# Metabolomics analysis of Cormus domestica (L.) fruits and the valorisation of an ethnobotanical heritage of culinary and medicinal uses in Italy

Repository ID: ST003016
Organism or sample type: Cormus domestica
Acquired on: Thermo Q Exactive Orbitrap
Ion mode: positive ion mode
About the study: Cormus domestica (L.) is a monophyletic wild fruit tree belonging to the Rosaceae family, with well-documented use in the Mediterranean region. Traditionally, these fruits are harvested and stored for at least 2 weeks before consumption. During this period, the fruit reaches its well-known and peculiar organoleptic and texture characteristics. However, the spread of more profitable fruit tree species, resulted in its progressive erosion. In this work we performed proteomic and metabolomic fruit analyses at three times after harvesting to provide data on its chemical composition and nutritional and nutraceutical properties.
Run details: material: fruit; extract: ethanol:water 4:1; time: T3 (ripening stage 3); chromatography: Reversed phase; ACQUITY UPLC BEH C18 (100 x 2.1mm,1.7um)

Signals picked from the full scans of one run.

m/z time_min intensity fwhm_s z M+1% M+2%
450.1967 4.03 3.4e6 3 1 21 -
365.1204 4.03 2.3e6 3 1 17 -
163.0752 4.03 1.1e6 3 - - -
395.1309 4.05 1.7e6 3 1 19 -
195.0988 4.06 2.3e6 4 1 11 -
273.1670 4.06 1.3e6 3 - - -
269.1357 4.06 9.5e5 12 - - -
163.0388 4.06 3.2e6 3 1 10 -
195.0652 4.06 2.0e6 3 - - -
223.0938 4.06 1.9e6 3 - - -
453.1000 4.06 1.5e6 3 1 20 -
271.1514 4.06 1.1e6 3 - - -
409.1102 4.07 2.8e6 3 1 19 -
225.0757 4.07 1.6e6 3 - - -
547.1442 4.07 1.1e6 3 1 32 -
729.1634 4.07 1.0e6 3 1 39 -
207.0653 4.07 1.0e6 3 - - -
231.1125 4.08 2.5e6 3 1 16 -
343.1361 4.08 1.2e6 3 - - -
281.1358 4.09 3.4e6 3 1 15 -
304.2117 4.09 1.3e6 3 - - -
241.1432 4.09 9.4e5 3 - - -
237.1094 4.10 1.4e6 4 - - -
229.1406 4.10 1.3e6 4 - - -
336.2377 4.11 1.1e6 4 - - -
313.1619 4.11 7.0e6 4 1 16 -
324.1051 4.11 1.3e6 3 - - -
171.0987 4.11 1.2e6 17 - - -
501.1574 4.12 1.4e6 3 1 24 -
329.1568 4.12 2.6e6 5 1 15 -
291.1801 4.12 1.0e6 3 - - -
391.1571 4.13 2.3e6 3 1 16 -
381.1152 4.13 1.4e6 3 1 18 -
285.1307 4.13 1.2e6 4 - - -
309.1306 4.14 2.0e6 11 1 14 -
297.1307 4.14 1.9e6 4 1 16 -
288.1804 4.15 1.8e6 3 1 13 -
260.1491 4.15 1.2e6 3 - - -
265.1045 4.16 3.3e6 4 1 14 -
341.1568 4.16 2.2e6 3 1 15 -
129.0521 4.16 4.6e6 250 - - -
317.1205 4.16 1.5e6 3 1 14 -
307.0786 4.17 2.9e6 3 1 16 -
393.2468 4.17 1.2e6 3 - - -
214.1435 4.17 4.1e6 3 1 13 -
143.0337 4.17 1.9e6 8 - - -
123.0803 4.18 3.7e6 4 1 8 -
186.1123 4.18 3.2e6 3 1 10 -
290.1960 4.18 4.1e6 3 1 12 -
295.1151 4.18 2.5e6 3 1 15 -
262.1647 4.18 1.7e6 3 - - -
389.1779 4.20 7.5e6 3 1 18 -
188.1280 4.20 5.5e6 3 1 11 -
125.0960 4.20 4.7e6 3 1 8 -
185.1144 4.20 4.6e6 3 1 8 -
271.1150 4.20 2.5e6 4 1 13 -
385.2806 4.20 1.8e6 3 1 19 -
225.1093 4.21 2.8e6 3 1 9 -
339.2753 4.21 2.3e6 3 1 23 -
281.0994 4.21 1.3e6 4 - - -
291.0474 4.21 6.9e6 3 1 13 -
195.0651 4.21 5.2e6 3 1 11 -
269.0654 4.21 1.1e6 3 - - -
183.0624 4.22 1.0e6 4 - - -
234.1697 4.22 2.0e6 3 - - -
293.0994 4.23 6.1e6 3 1 14 -
288.1440 4.23 2.2e6 3 1 13 -
273.1306 4.23 9.4e5 3 - - -
213.1120 4.24 9.5e5 3 - - -
265.1045 4.25 2.0e6 4 1 15 -
143.0337 4.25 1.7e6 2 - - -
397.1466 4.25 1.6e6 2 1 19 -
139.0388 4.25 1.0e6 4 - - -
313.0681 4.25 2.5e6 3 1 14 -
297.1307 4.25 2.2e6 4 1 13 -
187.1327 4.26 4.5e6 3 1 11 -
169.1221 4.26 2.3e6 3 1 14 -
207.0625 4.26 1.5e6 3 - - -
205.1433 4.26 1.1e6 3 - - -
318.0947 4.27 1.5e6 3 1 16 -
283.1151 4.27 6.7e6 3 1 15 -
306.1909 4.27 2.2e6 3 1 14 -
317.1205 4.27 1.6e6 3 1 13 -
278.1597 4.27 1.6e6 3 - - -
143.0337 4.28 1.8e6 5 - - -
371.1674 4.28 1.0e6 4 - - -
365.1205 4.29 8.1e6 3 1 15 -
123.0439 4.29 3.0e6 3 1 9 -
360.1650 4.29 2.6e6 3 1 17 -
163.0752 4.29 1.2e6 3 - - -
269.1357 4.29 9.9e5 4 - - -
295.1151 4.29 7.2e6 3 1 14 -
318.1909 4.29 2.7e6 3 1 15 -
290.1596 4.29 2.4e6 3 1 15 -
366.2361 4.30 2.8e6 3 1 20 -
125.0388 4.31 3.3e6 228 - - -
239.1250 4.31 2.1e6 3 - - -
195.0987 4.31 1.4e6 4 - - -
173.0779 4.31 1.1e6 89 - - -
243.0649 4.31 9.5e5 3 - - -
